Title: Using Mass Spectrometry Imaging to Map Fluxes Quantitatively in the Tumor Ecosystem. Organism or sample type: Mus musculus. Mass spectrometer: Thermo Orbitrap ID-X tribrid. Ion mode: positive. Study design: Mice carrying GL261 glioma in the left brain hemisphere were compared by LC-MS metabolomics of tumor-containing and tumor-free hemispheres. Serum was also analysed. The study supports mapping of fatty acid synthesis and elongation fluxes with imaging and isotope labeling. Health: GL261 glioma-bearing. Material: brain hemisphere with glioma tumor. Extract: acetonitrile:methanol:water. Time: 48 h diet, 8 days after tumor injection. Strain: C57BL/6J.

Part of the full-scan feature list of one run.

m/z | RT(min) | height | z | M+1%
87.044 | 9.59 | 1.2e4 | - | -
89.060 | 9.59 | 6.4e3 | - | -
111.055 | 9.59 | 4.6e3 | - | -
151.061 | 9.59 | 4.1e3 | - | -
191.091 | 9.59 | 4.1e3 | - | -
239.135 | 9.59 | 2.5e3 | - | -
212.092 | 9.62 | 5.1e4 | - | -
74.096 | 9.62 | 2.6e4 | - | -
79.041 | 9.62 | 2.0e4 | - | -
144.980 | 9.62 | 1.9e4 | - | -
81.044 | 9.62 | 1.8e4 | - | -
369.250 | 9.62 | 1.2e4 | - | -
164.128 | 9.62 | 8.0e3 | - | -
179.128 | 9.62 | 6.4e3 | - | -
152.071 | 9.62 | 6.1e3 | - | -
116.002 | 9.62 | 4.9e3 | - | -
206.154 | 9.62 | 4.5e3 | - | -
103.956 | 9.62 | 3.7e3 | - | -
220.932 | 9.62 | 2.6e3 | - | -
357.250 | 9.66 | 1.5e4 | 1 | 22
86.060 | 9.66 | 6.6e3 | - | -
185.128 | 9.66 | 5.3e3 | - | -
714.725 | 9.66 | 4.8e3 | - | -
171.149 | 9.66 | 4.7e3 | - | -
126.066 | 9.66 | 3.6e3 | - | -
124.076 | 9.66 | 2.7e3 | - | -
203.147 | 9.69 | 2.2e4 | - | -
164.128 | 9.72 | 8.7e3 | - | -
116.071 | 9.72 | 5.7e3 | - | -
199.987 | 9.72 | 5.0e3 | - | -
72.081 | 9.72 | 4.4e3 | - | -
129.102 | 9.72 | 3.0e3 | - | -
306.082 | 9.76 | 3.1e4 | - | -
177.975 | 9.76 | 1.3e4 | - | -
115.087 | 9.76 | 8.6e3 | - | -
103.075 | 9.76 | 7.5e3 | - | -
132.102 | 9.76 | 5.8e3 | - | -
132.077 | 9.76 | 5.7e3 | - | -
90.021 | 9.76 | 3.4e3 | - | -
124.087 | 9.76 | 2.7e3 | - | -
